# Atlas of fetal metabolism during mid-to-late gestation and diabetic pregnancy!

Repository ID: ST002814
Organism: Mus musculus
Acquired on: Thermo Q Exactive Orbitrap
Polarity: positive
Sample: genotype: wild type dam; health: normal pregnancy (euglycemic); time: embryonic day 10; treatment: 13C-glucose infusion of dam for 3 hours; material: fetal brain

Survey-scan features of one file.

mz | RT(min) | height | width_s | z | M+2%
415.210 | 8.59 | 1.1e4 | 103 | - | -
201.160 | 8.59 | 1.1e4 | 90 | - | -
212.128 | 8.64 | 1.5e5 | 96 | - | -
191.066 | 8.64 | 8.6e4 | 19 | - | -
615.153 | 8.64 | 4.3e4 | 19 | - | -
212.054 | 8.64 | 3.9e4 | 22 | - | -
227.223 | 8.64 | 3.0e4 | 32 | - | -
519.178 | 8.64 | 2.9e4 | 41 | - | -
257.042 | 8.64 | 2.8e4 | 19 | - | -
184.093 | 8.64 | 2.4e4 | 16 | - | -
431.046 | 8.64 | 2.3e4 | 16 | - | -
212.140 | 8.64 | 2.2e4 | 26 | - | -
442.184 | 8.64 | 1.7e4 | 19 | - | -
272.087 | 8.64 | 1.6e4 | 16 | - | -
136.097 | 8.64 | 1.6e4 | 22 | - | -
401.247 | 8.64 | 1.6e4 | 200 | - | -
176.066 | 8.64 | 1.5e4 | 13 | - | -
175.082 | 8.64 | 1.4e4 | 22 | - | -
89.071 | 8.64 | 1.4e4 | 161 | - | -
189.113 | 8.64 | 1.4e4 | 151 | - | -
300.038 | 8.64 | 1.3e4 | 32 | - | -
229.154 | 8.64 | 1.1e4 | 183 | - | -
226.107 | 8.64 | 9.9e3 | 141 | - | -
168.065 | 8.64 | 9.9e3 | 16 | - | -
186.124 | 8.64 | 9.8e3 | 159 | - | -
206.102 | 8.64 | 9.8e3 | 145 | - | -
235.092 | 8.69 | 1.3e5 | 19 | - | -
212.137 | 8.69 | 3.7e4 | 68 | - | -
564.097 | 8.69 | 3.3e4 | 13 | - | -
214.014 | 8.69 | 2.6e4 | 22 | - | -
413.028 | 8.69 | 2.5e4 | 13 | - | -
142.086 | 8.69 | 2.1e4 | 405 | - | -
450.018 | 8.69 | 1.8e4 | 32 | - | -
169.024 | 8.69 | 1.7e4 | 13 | - | -
262.069 | 8.69 | 1.6e4 | 16 | - | -
189.148 | 8.69 | 1.2e4 | 324 | - | -
213.064 | 8.69 | 1.1e4 | 151 | - | -
171.053 | 8.69 | 9.1e3 | 87 | - | -
275.171 | 8.69 | 8.9e3 | 16 | - | -
375.043 | 8.75 | 5.9e4 | 16 | - | -
749.107 | 8.75 | 4.0e4 | 16 | - | -
212.109 | 8.75 | 3.4e4 | 103 | - | -
156.057 | 8.75 | 3.4e4 | 26 | - | -
156.070 | 8.75 | 2.9e4 | 36 | - | -
382.134 | 8.75 | 2.8e4 | 23 | - | -
771.090 | 8.75 | 1.8e4 | 13 | - | -
611.232 | 8.75 | 1.2e4 | 13 | - | -
212.126 | 8.80 | 1.1e5 | 39 | - | -
494.081 | 8.80 | 5.4e4 | 13 | - | -
422.126 | 8.80 | 3.3e4 | 16 | - | -
156.130 | 8.80 | 3.3e4 | 39 | - | -
217.154 | 8.80 | 2.9e4 | 23 | - | -
142.020 | 8.80 | 2.6e4 | 16 | - | -
156.102 | 8.80 | 2.2e4 | 46 | - | -
516.063 | 8.80 | 2.0e4 | 13 | - | -
569.055 | 8.80 | 1.8e4 | 20 | - | -
289.162 | 8.80 | 1.8e4 | 16 | - | -
260.992 | 8.80 | 1.1e4 | 13 | - | -
95.061 | 8.80 | 9.5e3 | 424 | - | -
325.092 | 8.85 | 1.1e5 | 20 | - | -
343.012 | 8.85 | 9.4e4 | 16 | - | -
446.046 | 8.85 | 9.2e4 | 16 | - | -
185.990 | 8.85 | 8.1e4 | 23 | - | -
262.103 | 8.85 | 7.9e4 | 29 | 1 | -
232.140 | 8.85 | 7.4e4 | 16 | - | -
565.083 | 8.85 | 6.8e4 | 16 | - | -
268.102 | 8.85 | 5.7e4 | 30 | - | -
466.020 | 8.85 | 5.5e4 | 16 | - | -
364.993 | 8.85 | 4.4e4 | 16 | - | -
156.055 | 8.85 | 4.3e4 | 51 | - | -
156.097 | 8.85 | 4.1e4 | 45 | - | -
179.982 | 8.85 | 4.0e4 | 30 | - | -
241.985 | 8.85 | 3.7e4 | 23 | - | -
204.134 | 8.85 | 3.6e4 | 20 | - | -
262.026 | 8.85 | 2.9e4 | 20 | - | -
349.054 | 8.85 | 2.7e4 | 20 | - | -
171.088 | 8.85 | 2.6e4 | 33 | - | -
494.132 | 8.85 | 2.5e4 | 20 | - | -
205.022 | 8.85 | 2.5e4 | 20 | - | -
468.029 | 8.85 | 2.3e4 | 13 | - | -
220.999 | 8.85 | 2.2e4 | 20 | - | -
347.073 | 8.85 | 1.7e4 | 13 | - | -
290.084 | 8.85 | 1.7e4 | 16 | - | -
362.018 | 8.85 | 1.5e4 | 13 | - | -
431.090 | 8.85 | 1.5e4 | 16 | - | -
143.023 | 8.85 | 1.5e4 | 16 | - | -
245.089 | 8.85 | 1.4e4 | 20 | - | -
201.964 | 8.85 | 1.3e4 | 16 | - | -
238.180 | 8.85 | 1.1e4 | 406 | - | -
147.113 | 8.85 | 8.7e3 | 16 | - | -
220.003 | 8.91 | 1.4e5 | 26 | - | -
276.155 | 8.91 | 1.3e5 | 20 | - | -
212.013 | 8.91 | 1.1e5 | 106 | 1 | -
122.081 | 8.91 | 7.9e4 | 491 | - | -
212.175 | 8.91 | 7.8e4 | 26 | - | -
205.035 | 8.91 | 7.1e4 | 30 | - | -
327.008 | 8.91 | 6.9e4 | 23 | - | -
146.165 | 8.91 | 4.9e4 | 20 | - | -
141.981 | 8.91 | 4.8e4 | 16 | - | -
193.095 | 8.91 | 4.3e4 | 16 | - | -
142.071 | 8.91 | 3.5e4 | 23 | - | -
375.095 | 8.91 | 3.4e4 | 23 | - | -
246.049 | 8.91 | 3.3e4 | 23 | - | -
290.145 | 8.91 | 2.8e4 | 13 | - | -
142.021 | 8.91 | 2.8e4 | 20 | - | -
221.077 | 8.91 | 2.7e4 | 20 | - | -
209.069 | 8.91 | 2.1e4 | 13 | - | -
262.150 | 8.91 | 2.0e4 | 26 | - | -
142.031 | 8.91 | 1.7e4 | 23 | - | -
350.057 | 8.91 | 1.4e4 | 13 | - | -
365.206 | 8.91 | 1.3e4 | 258 | - | -
326.996 | 8.91 | 1.3e4 | 13 | - | -
223.032 | 8.91 | 9.3e3 | 13 | - | -
156.099 | 8.97 | 3.8e4 | 33 | - | -
142.046 | 8.97 | 3.5e4 | 26 | - | -
142.009 | 8.97 | 3.4e4 | 13 | - | -
261.120 | 8.97 | 3.1e4 | 33 | - | -
304.161 | 8.97 | 2.6e4 | 20 | - | -
156.071 | 8.97 | 2.3e4 | 30 | - | -
171.138 | 8.97 | 1.7e4 | 181 | - | -
104.043 | 8.97 | 1.6e4 | 96 | - | -
120.966 | 8.97 | 1.6e4 | 23 | - | -
405.198 | 8.97 | 1.0e4 | 14 | - | -
118.051 | 8.97 | 9.1e3 | 71 | - | -
103.087 | 8.97 | 7.5e3 | 193 | - | -
335.073 | 9.02 | 6.6e4 | 20 | - | -
219.026 | 9.02 | 5.4e4 | 23 | - | -
338.076 | 9.02 | 4.7e4 | 20 | - | -
223.074 | 9.02 | 3.6e4 | 20 | - | -
422.978 | 9.02 | 2.9e4 | 14 | - | -
321.952 | 9.02 | 2.9e4 | 13 | - | -
346.040 | 9.02 | 2.5e4 | 30 | - | -
465.077 | 9.02 | 1.7e4 | 14 | - | -
248.087 | 9.02 | 1.5e4 | 17 | - | -
248.053 | 9.02 | 1.4e4 | 17 | - | -
327.068 | 9.02 | 8.3e3 | 13 | - | -
264.159 | 9.02 | 8.1e3 | 387 | - | -
253.008 | 9.02 | 8.0e3 | 13 | - | -
200.183 | 9.02 | 7.8e3 | 570 | - | -
338.085 | 9.07 | 1.4e5 | 26 | 1 | 7
324.058 | 9.07 | 1.1e5 | 23 | 1 | 10
383.115 | 9.07 | 4.9e4 | 16 | - | -
299.969 | 9.07 | 4.5e4 | 13 | - | -
184.024 | 9.07 | 4.0e4 | 20 | - | -
283.967 | 9.07 | 3.0e4 | 16 | - | -
261.985 | 9.07 | 3.0e4 | 16 | - | -
366.080 | 9.07 | 2.4e4 | 20 | - | -
284.133 | 9.07 | 1.1e4 | 36 | - | -
92.071 | 9.07 | 8.3e3 | 192 | - | -
394.188 | 9.07 | 8.0e3 | 115 | - | -
216.123 | 9.07 | 7.9e3 | 30 | - | -
218.124 | 9.07 | 6.7e3 | 20 | - | -
81.045 | 9.07 | 6.3e3 | 47 | - | -
212.106 | 9.13 | 9.2e4 | 138 | - | -
401.917 | 9.13 | 2.4e4 | 16 | - | -
379.935 | 9.13 | 2.4e4 | 16 | - | -
256.102 | 9.13 | 2.2e4 | 20 | - | -
588.086 | 9.13 | 2.2e4 | 16 | - | -
457.925 | 9.13 | 1.6e4 | 16 | - | -
243.026 | 9.13 | 1.6e4 | 23 | - | -
479.921 | 9.13 | 9.4e3 | 16 | - | -
87.092 | 9.13 | 8.0e3 | 13 | - | -
342.016 | 9.13 | 7.4e3 | 20 | - | -
469.049 | 9.19 | 3.4e4 | 20 | - | -
205.082 | 9.19 | 2.7e4 | 20 | - | -
228.123 | 9.19 | 2.7e4 | 154 | - | -
198.076 | 9.19 | 2.6e4 | 16 | - | -
450.077 | 9.19 | 2.6e4 | 16 | 1 | -
293.097 | 9.19 | 1.6e4 | 30 | - | -
215.102 | 9.19 | 1.5e4 | 79 | - | -
452.084 | 9.19 | 1.5e4 | 13 | - | -
278.063 | 9.19 | 1.4e4 | 16 | - | -
244.117 | 9.19 | 1.4e4 | 162 | - | -
152.071 | 9.19 | 1.3e4 | 23 | - | -
174.040 | 9.19 | 1.3e4 | 20 | - | -
258.662 | 9.19 | 1.2e4 | 23 | - | -
283.018 | 9.19 | 1.1e4 | 20 | - | -
226.180 | 9.19 | 5.6e3 | 30 | - | -
74.097 | 9.24 | 1.2e5 | 26 | - | -
212.132 | 9.24 | 6.2e4 | 52 | - | -
282.100 | 9.24 | 4.6e4 | 33 | 1 | -
256.927 | 9.24 | 3.8e4 | 23 | - | -
131.118 | 9.24 | 3.2e4 | 26 | - | -
414.883 | 9.24 | 3.1e4 | 23 | - | -
358.875 | 9.24 | 2.6e4 | 23 | - | -
193.988 | 9.24 | 2.3e4 | 40 | - | -
500.022 | 9.24 | 2.2e4 | 20 | - | -
436.865 | 9.24 | 2.0e4 | 23 | - | -
353.920 | 9.24 | 1.5e4 | 20 | - | -
157.011 | 9.24 | 1.3e4 | 16 | - | -
430.861 | 9.24 | 1.3e4 | 26 | - | -
256.899 | 9.24 | 9.4e3 | 26 | - | -
262.092 | 9.24 | 8.2e3 | 13 | - | -
212.179 | 9.29 | 6.6e4 | 13 | - | -
171.005 | 9.29 | 5.8e4 | 20 | - | -
278.909 | 9.29 | 4.5e4 | 26 | - | -
192.987 | 9.29 | 2.4e4 | 16 | - | -
188.032 | 9.29 | 2.3e4 | 20 | - | -
357.933 | 9.29 | 2.1e4 | 23 | - | -
338.901 | 9.29 | 2.0e4 | 26 | - | -
380.857 | 9.29 | 2.0e4 | 33 | - | -
478.834 | 9.29 | 1.9e4 | 26 | - | -
336.893 | 9.29 | 1.7e4 | 20 | - | -
261.037 | 9.29 | 1.7e4 | 16 | - | -
174.015 | 9.29 | 1.5e4 | 13 | - | -
273.954 | 9.29 | 1.3e4 | 16 | - | -
304.032 | 9.29 | 7.5e3 | 23 | - | -
166.050 | 9.29 | 7.2e3 | 257 | - | -
452.012 | 9.29 | 6.6e3 | 16 | - | -
306.181 | 9.29 | 6.3e3 | 20 | - | -
191.066 | 9.35 | 9.2e4 | 17 | 1 | -
240.925 | 9.35 | 6.3e4 | 33 | - | -
176.961 | 9.35 | 5.7e4 | 43 | - | -
408.106 | 9.35 | 5.5e4 | 20 | - | -
198.943 | 9.35 | 4.1e4 | 40 | - | -
300.983 | 9.35 | 2.5e4 | 44 | - | -
158.922 | 9.35 | 1.8e4 | 75 | - | -
316.960 | 9.35 | 1.7e4 | 54 | - | -
205.154 | 9.35 | 1.7e4 | 20 | - | -
373.911 | 9.35 | 1.6e4 | 30 | - | -
209.993 | 9.35 | 1.6e4 | 17 | - | -
410.030 | 9.35 | 1.1e4 | 82 | - | -
254.939 | 9.35 | 9.3e3 | 30 | - | -
360.883 | 9.35 | 7.4e3 | 13 | - | -
220.133 | 9.35 | 6.5e3 | 36 | - | -
332.053 | 9.40 | 2.9e4 | 78 | 1 | -
104.118 | 9.40 | 2.3e4 | 10 | - | -
262.907 | 9.40 | 2.0e4 | 68 | - | -
273.036 | 9.40 | 1.9e4 | 17 | - | -
291.047 | 9.40 | 1.7e4 | 17 | - | -
260.010 | 9.40 | 1.6e4 | 81 | - | -
300.891 | 9.40 | 1.6e4 | 68 | - | -
213.048 | 9.40 | 1.3e4 | 13 | - | -
379.915 | 9.40 | 1.3e4 | 47 | - | -
297.916 | 9.40 | 1.2e4 | 55 | - | -
416.111 | 9.40 | 1.1e4 | 30 | - | -
313.029 | 9.40 | 1.1e4 | 17 | - | -
275.934 | 9.40 | 1.1e4 | 44 | - | -
205.004 | 9.40 | 9.5e3 | 68 | - | -
347.167 | 9.40 | 9.1e3 | 13 | - | -
118.072 | 9.40 | 8.9e3 | 336 | - | -
118.100 | 9.40 | 8.8e3 | 225 | - | -
290.072 | 9.40 | 7.7e3 | 37 | - | -
104.067 | 9.40 | 6.6e3 | 17 | - | -
138.066 | 9.40 | 5.7e3 | 51 | - | -
128.107 | 9.40 | 5.3e3 | 20 | - | -
291.129 | 9.46 | 1.3e5 | 17 | 1 | 15
231.011 | 9.46 | 4.0e4 | 20 | - | -
589.043 | 9.46 | 3.3e4 | 17 | 1 | -
186.016 | 9.46 | 2.5e4 | 17 | - | -
212.069 | 9.46 | 1.3e4 | 27 | - | -
665.038 | 9.46 | 1.3e4 | 14 | - | -
591.050 | 9.46 | 1.2e4 | 17 | - | -
592.053 | 9.46 | 1.1e4 | 14 | - | -
177.957 | 9.46 | 7.2e3 | 58 | - | -
333.086 | 9.46 | 6.6e3 | 50 | - | -
184.133 | 9.46 | 6.2e3 | 51 | - | -
584.088 | 9.51 | 1.3e5 | 20 | 1 | -
405.008 | 9.51 | 6.7e4 | 20 | 1 | 16
590.108 | 9.51 | 4.7e4 | 20 | 1 | -
587.098 | 9.51 | 4.7e4 | 20 | 1 | -
586.094 | 9.51 | 4.6e4 | 20 | - | -
226.055 | 9.51 | 3.3e4 | 20 | - | -
589.105 | 9.51 | 2.4e4 | 17 | - | -
428.078 | 9.51 | 1.3e4 | 14 | - | -
246.985 | 9.51 | 1.3e4 | 24 | - | -
252.993 | 9.51 | 1.3e4 | 31 | - | -
595.063 | 9.51 | 1.2e4 | 17 | - | -
205.118 | 9.51 | 8.4e3 | 33 | - | -
502.985 | 9.51 | 7.8e3 | 14 | - | -
187.108 | 9.51 | 7.0e3 | 75 | - | -
422.035 | 9.57 | 8.5e4 | 20 | 1 | 20
284.196 | 9.57 | 3.1e4 | 193 | - | -
160.108 | 9.57 | 3.0e4 | 30 | - | -
725.924 | 9.57 | 1.7e4 | 20 | - | -
425.045 | 9.57 | 1.3e4 | 20 | - | -
426.990 | 9.57 | 1.2e4 | 24 | - | -
143.118 | 9.57 | 1.1e4 | 27 | - | -
289.114 | 9.57 | 9.1e3 | 14 | - | -
348.070 | 9.57 | 9.0e3 | 17 | - | -
258.156 | 9.57 | 8.3e3 | 62 | - | -
570.998 | 9.63 | 1.2e5 | 28 | 1 | 19
364.064 | 9.63 | 9.4e4 | 17 | 1 | 19
104.119 | 9.63 | 7.2e4 | 17 | - | -
529.984 | 9.63 | 5.3e4 | 28 | - | -
529.969 | 9.63 | 4.2e4 | 24 | 1 | -
511.012 | 9.63 | 3.8e4 | 24 | 1 | -
627.947 | 9.63 | 3.2e4 | 28 | 1 | -
104.103 | 9.63 | 3.2e4 | 20 | - | -
525.029 | 9.63 | 2.8e4 | 24 | - | -
136.051 | 9.63 | 2.3e4 | 17 | - | -
427.094 | 9.63 | 2.0e4 | 17 | - | -
551.951 | 9.63 | 2.0e4 | 31 | - | -
104.093 | 9.63 | 1.9e4 | 17 | - | -
538.082 | 9.63 | 1.5e4 | 14 | - | -
649.928 | 9.63 | 1.5e4 | 24 | - | -
104.083 | 9.63 | 1.3e4 | 76 | - | -
605.978 | 9.63 | 1.2e4 | 17 | - | -
104.101 | 9.63 | 1.2e4 | 24 | - | -
319.113 | 9.63 | 1.1e4 | 14 | - | -
303.047 | 9.63 | 1.0e4 | 24 | - | -
144.113 | 9.63 | 9.1e3 | 21 | - | -
567.969 | 9.63 | 8.7e3 | 21 | - | -
321.057 | 9.63 | 7.9e3 | 14 | - | -
342.169 | 9.63 | 6.8e3 | 68 | - | -
232.118 | 9.63 | 6.7e3 | 176 | - | -
134.045 | 9.69 | 1.5e5 | 21 | - | -
199.032 | 9.69 | 1.2e5 | 17 | - | -
179.057 | 9.69 | 7.6e4 | 21 | - | -
200.036 | 9.69 | 4.4e4 | 17 | - | -
280.113 | 9.69 | 4.4e4 | 21 | - | -
265.111 | 9.69 | 3.3e4 | 31 | - | -
222.108 | 9.69 | 3.3e4 | 14 | - | -
135.048 | 9.69 | 3.2e4 | 17 | - | -
180.061 | 9.69 | 2.5e4 | 21 | - | -
215.006 | 9.69 | 2.4e4 | 21 | - | -
242.641 | 9.69 | 2.3e4 | 21 | - | -
201.039 | 9.69 | 2.0e4 | 17 | - | -
513.019 | 9.69 | 1.7e4 | 28 | - | -
281.117 | 9.69 | 1.7e4 | 17 | - | -
159.040 | 9.69 | 1.7e4 | 17 | - | -
183.040 | 9.69 | 1.5e4 | 24 | - | -
546.998 | 9.69 | 1.3e4 | 28 | - | -
367.074 | 9.69 | 1.2e4 | 14 | - | -
586.975 | 9.69 | 1.2e4 | 24 | - | -
719.089 | 9.69 | 7.5e3 | 14 | - | -
212.063 | 9.74 | 1.1e5 | 89 | - | -
273.147 | 9.74 | 5.3e4 | 24 | - | -
104.095 | 9.74 | 4.8e4 | 27 | - | -
744.082 | 9.74 | 3.6e4 | 17 | 1 | -
278.063 | 9.74 | 2.8e4 | 17 | - | -
221.149 | 9.74 | 2.4e4 | 21 | - | -
238.103 | 9.74 | 2.0e4 | 14 | - | -
261.037 | 9.74 | 1.9e4 | 24 | - | -
104.137 | 9.74 | 1.4e4 | 24 | - | -
214.971 | 9.74 | 1.2e4 | 88 | - | -
322.965 | 9.74 | 6.8e3 | 45 | - | -
375.114 | 9.80 | 6.8e4 | 21 | 1 | -
277.102 | 9.80 | 4.1e4 | 17 | - | -
211.035 | 9.80 | 1.8e4 | 17 | - | -
283.018 | 9.80 | 1.7e4 | 21 | - | -
300.191 | 9.80 | 1.2e4 | 21 | - | -
354.035 | 9.80 | 1.1e4 | 65 | - | -
118.052 | 9.80 | 9.3e3 | 199 | - | -
552.955 | 9.80 | 6.2e3 | 14 | - | -
276.155 | 9.86 | 1.3e5 | 17 | 1 | -
304.161 | 9.86 | 1.2e5 | 17 | 1 | -
408.160 | 9.86 | 8.4e4 | 17 | - | -
350.155 | 9.86 | 5.0e4 | 17 | - | -
366.150 | 9.86 | 4.5e4 | 14 | - | -
243.074 | 9.86 | 2.7e4 | 38 | - | -
336.139 | 9.86 | 2.0e4 | 14 | - | -
290.145 | 9.86 | 2.0e4 | 14 | - | -
475.203 | 9.86 | 1.9e4 | 14 | - | -
206.152 | 9.86 | 1.4e4 | 24 | - | -
244.033 | 9.86 | 1.2e4 | 75 | - | -
351.068 | 9.86 | 8.0e3 | 14 | - | -
265.056 | 9.86 | 7.5e3 | 24 | - | -
183.975 | 9.86 | 7.3e3 | 51 | - | -
280.983 | 9.86 | 7.2e3 | 28 | - | -
142.948 | 9.92 | 1.3e5 | 68 | - | -
343.053 | 9.92 | 7.0e4 | 21 | 1 | -
212.180 | 9.92 | 4.3e4 | 28 | - | -
538.167 | 9.92 | 3.8e4 | 24 | - | -
117.102 | 9.92 | 3.4e4 | 35 | - | -
189.134 | 9.92 | 3.2e4 | 41 | - | -
328.994 | 9.92 | 1.6e4 | 14 | - | -
256.059 | 9.92 | 8.3e3 | 24 | - | -
222.921 | 9.92 | 7.8e3 | 14 | - | -
380.894 | 9.92 | 7.5e3 | 21 | - | -
180.904 | 9.92 | 6.9e3 | 21 | - | -
171.120 | 9.92 | 6.3e3 | 69 | - | -
156.083 | 9.92 | 5.7e3 | 21 | - | -
203.006 | 9.98 | 5.5e4 | 81 | - | -
218.984 | 9.98 | 4.4e4 | 78 | - | -
217.950 | 9.98 | 3.0e4 | 52 | - | -
404.025 | 9.98 | 2.5e4 | 24 | - | -
223.954 | 9.98 | 1.6e4 | 28 | - | -
239.932 | 9.98 | 9.5e3 | 48 | - | -
290.098 | 10.03 | 3.9e4 | 28 | - | -
164.930 | 10.03 | 3.6e4 | 38 | - | -
220.925 | 10.03 | 3.3e4 | 45 | - | -
192.050 | 10.03 | 2.7e4 | 21 | - | -
201.973 | 10.03 | 2.0e4 | 42 | - | -
242.999 | 10.03 | 1.8e4 | 31 | - | -
308.108 | 10.03 | 1.4e4 | 21 | - | -
262.139 | 10.03 | 1.3e4 | 17 | - | -
426.006 | 10.03 | 8.5e3 | 14 | - | -
202.921 | 10.03 | 7.2e3 | 17 | - | -
242.907 | 10.03 | 7.0e3 | 14 | - | -
146.165 | 10.09 | 2.7e4 | 35 | - | -
340.080 | 10.09 | 2.5e4 | 21 | - | -
203.183 | 10.09 | 2.2e4 | 44 | - | -
204.147 | 10.09 | 2.0e4 | 24 | - | -
395.086 | 10.09 | 1.2e4 | 17 | - | -
189.123 | 10.09 | 8.9e3 | 143 | - | -
405.199 | 10.09 | 7.2e3 | 21 | - | -
746.097 | 10.15 | 3.6e4 | 21 | 1 | -
212.120 | 10.15 | 1.6e4 | 48 | - | -
209.069 | 10.15 | 1.6e4 | 28 | - | -
